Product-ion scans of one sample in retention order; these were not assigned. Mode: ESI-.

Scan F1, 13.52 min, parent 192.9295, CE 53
52.0195 = 40; 59.9929 = 53; 73.9108 = 57; 91.9749 = 100; 107.9672 = 58; 110.1048 = 59; 124.1279 = 53; 156.1207 = 57

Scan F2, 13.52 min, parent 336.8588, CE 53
91.9735 = 100; 116.0877 = 55; 160.7986 = 59; 303.0338 = 69

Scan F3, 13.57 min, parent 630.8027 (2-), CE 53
87.2966 = 63; 88.0408 = 73; 89.4955 = 64; 91.5250 = 62; 130.0633 = 100; 148.3702 = 66; 162.5792 = 67; 344.2472 = 72; 345.6181 = 77; 570.1096 = 77

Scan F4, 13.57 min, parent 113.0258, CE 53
53.5495 = 13; 63.7454 = 12; 64.4460 = 18; 68.9959 = 100; 82.3702 = 13; 85.0303 = 14; 113.0264 = 16

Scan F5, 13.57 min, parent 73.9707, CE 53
53.7621 = 100

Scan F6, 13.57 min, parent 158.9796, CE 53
100.9168 = 28; 102.9899 = 100; 127.0079 = 30; 130.9851 = 65

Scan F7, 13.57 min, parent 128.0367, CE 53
50.5947 = 66; 96.1801 = 68; 99.0472 = 89; 102.2533 = 72; 128.0372 = 100

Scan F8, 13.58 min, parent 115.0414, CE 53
54.2045 = 99; 80.0977 = 100; 83.5629 = 96

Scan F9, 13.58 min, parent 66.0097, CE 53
51.6648 = 6; 66.0097 = 100

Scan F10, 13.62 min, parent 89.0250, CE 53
71.0140 = 3; 87.0094 = 2; 89.0251 = 100

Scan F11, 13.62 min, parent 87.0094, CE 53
53.8271 = 14; 56.1923 = 16; 58.9505 = 16; 80.1428 = 19; 82.6256 = 25; 85.2771 = 18; 87.0095 = 100

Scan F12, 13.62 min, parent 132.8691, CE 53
54.0484 = 7; 67.9889 = 8; 84.8958 = 8; 91.9734 = 8; 132.8693 = 100

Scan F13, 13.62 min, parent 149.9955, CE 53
51.0688 = 69; 62.3963 = 72; 73.5781 = 78; 89.5800 = 76; 129.5326 = 92; 145.4718 = 87; 149.9951 = 100

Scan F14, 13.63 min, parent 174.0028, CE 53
61.9883 = 100; 89.0250 = 5; 91.9745 = 3; 101.0415 = 3

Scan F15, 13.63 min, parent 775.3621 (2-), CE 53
151.0354 = 46; 163.2336 = 48; 185.3360 = 53; 191.4364 = 52; 298.0294 = 65; 322.1349 = 64; 485.4456 = 76; 735.8751 = 80; 1179.6844 = 92; 1270.4159 = 100

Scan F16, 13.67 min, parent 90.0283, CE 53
55.4451 = 4; 59.0477 = 5; 61.8747 = 4; 74.9929 = 6; 80.7577 = 5; 90.0284 = 100

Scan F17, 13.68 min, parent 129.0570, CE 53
53.0380 = 31; 84.9436 = 100; 91.9733 = 34; 129.0569 = 49

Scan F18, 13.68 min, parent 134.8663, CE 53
52.1810 = 7; 55.5981 = 6; 62.8659 = 6; 71.7671 = 7; 74.8180 = 7; 75.0089 = 30; 79.5482 = 7; 79.7357 = 7; 111.5878 = 7; 131.3056 = 6; 134.8666 = 100

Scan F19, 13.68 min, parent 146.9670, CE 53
61.9883 = 100; 87.9261 = 8; 89.0250 = 7; 91.9725 = 6; 102.9501 = 11; 119.9479 = 5; 121.0820 = 6; 123.9478 = 7

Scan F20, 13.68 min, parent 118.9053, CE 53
61.0202 = 100; 81.6853 = 86

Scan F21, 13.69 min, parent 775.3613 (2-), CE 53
131.0830 = 19; 151.8005 = 14; 164.4847 = 16; 188.0871 = 16; 222.0149 = 24; 319.6017 = 19; 323.0800 = 20; 349.6700 = 21; 526.9157 = 27; 546.3719 = 22; 775.3690 = 100; 1109.3080 = 29; 1472.7418 = 29

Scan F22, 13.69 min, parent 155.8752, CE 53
50.2556 = 20; 50.4296 = 12; 52.9956 = 13; 57.9755 = 100; 58.5874 = 13; 64.1427 = 14; 103.3368 = 15; 106.2223 = 16; 113.5693 = 15; 145.2590 = 15; 154.3672 = 16

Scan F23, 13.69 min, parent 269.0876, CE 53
52.2598 = 54; 52.6704 = 64; 63.8241 = 61; 72.8248 = 63; 78.1311 = 70; 89.0253 = 100; 97.8957 = 73; 104.9228 = 63; 181.3065 = 72

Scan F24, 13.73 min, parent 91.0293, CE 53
75.0009 = 28; 88.7662 = 26; 89.5061 = 27; 91.0294 = 100

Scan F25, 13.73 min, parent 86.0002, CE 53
56.0272 = 28; 59.0119 = 28; 83.0702 = 31; 86.0000 = 100

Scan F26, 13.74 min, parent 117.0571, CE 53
64.8953 = 36; 66.0089 = 42; 67.0797 = 38; 71.0504 = 63; 99.9268 = 100

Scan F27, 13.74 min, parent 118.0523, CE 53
54.0091 = 44; 66.1015 = 51; 71.3364 = 58; 74.0249 = 100; 80.3970 = 49; 85.3416 = 56; 92.5869 = 55; 113.0615 = 56

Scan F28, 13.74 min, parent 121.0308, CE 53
50.6278 = 57; 51.3939 = 65; 58.8170 = 61; 66.0349 = 68; 75.5654 = 70; 85.7683 = 71; 86.3887 = 70; 94.0306 = 100

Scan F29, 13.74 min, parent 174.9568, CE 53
56.9930 = 75; 61.9880 = 100; 88.0471 = 79; 90.9721 = 80

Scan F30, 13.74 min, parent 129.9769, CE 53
60.6295 = 53; 61.9883 = 100; 64.3554 = 52; 74.3039 = 56; 82.5619 = 66; 85.8792 = 57; 111.6462 = 55; 121.1288 = 55

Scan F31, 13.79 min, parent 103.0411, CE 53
57.0345 = 51; 59.0138 = 100; 73.0296 = 65; 97.0869 = 22; 103.0413 = 42

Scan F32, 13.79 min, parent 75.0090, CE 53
55.6559 = 7; 72.9931 = 9; 75.0089 = 100

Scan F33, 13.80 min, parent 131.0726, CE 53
70.4481 = 58; 76.1142 = 71; 85.0663 = 100; 96.2082 = 65; 109.0658 = 69

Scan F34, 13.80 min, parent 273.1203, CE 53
73.0409 = 43; 91.9740 = 58; 127.0528 = 54; 140.0849 = 49; 273.1201 = 100

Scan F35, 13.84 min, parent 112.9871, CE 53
58.5273 = 14; 68.9958 = 100; 75.2900 = 16; 77.2253 = 15; 89.8306 = 14

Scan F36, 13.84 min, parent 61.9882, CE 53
61.9883 = 100

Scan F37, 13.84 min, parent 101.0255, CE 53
50.8748 = 48; 52.5624 = 49; 57.6031 = 41; 59.0136 = 81; 64.6475 = 52; 73.0296 = 64; 101.0258 = 100

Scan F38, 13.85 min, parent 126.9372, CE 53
61.0843 = 29; 82.9466 = 100; 91.9728 = 30; 101.1393 = 26

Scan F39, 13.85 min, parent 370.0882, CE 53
65.3402 = 82; 92.0338 = 81; 147.7264 = 96; 150.2744 = 96; 202.4860 = 100; 273.9527 = 87

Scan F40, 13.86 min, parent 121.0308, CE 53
50.2686 = 16; 51.3458 = 15; 59.4009 = 21; 59.5497 = 20; 59.8728 = 17; 78.4093 = 21; 80.0805 = 22; 104.9024 = 20; 121.0310 = 100

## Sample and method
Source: Rattus norvegicus
Mass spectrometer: Thermo Q Exactive Orbitrap
Preparation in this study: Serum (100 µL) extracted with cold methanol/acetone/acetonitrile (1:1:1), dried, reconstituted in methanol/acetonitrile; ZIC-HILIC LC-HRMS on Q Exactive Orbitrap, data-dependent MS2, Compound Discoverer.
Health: control (group housed)
Treatment: vehicle (saline)
Material: serum
Time: 3 weeks treatment
Run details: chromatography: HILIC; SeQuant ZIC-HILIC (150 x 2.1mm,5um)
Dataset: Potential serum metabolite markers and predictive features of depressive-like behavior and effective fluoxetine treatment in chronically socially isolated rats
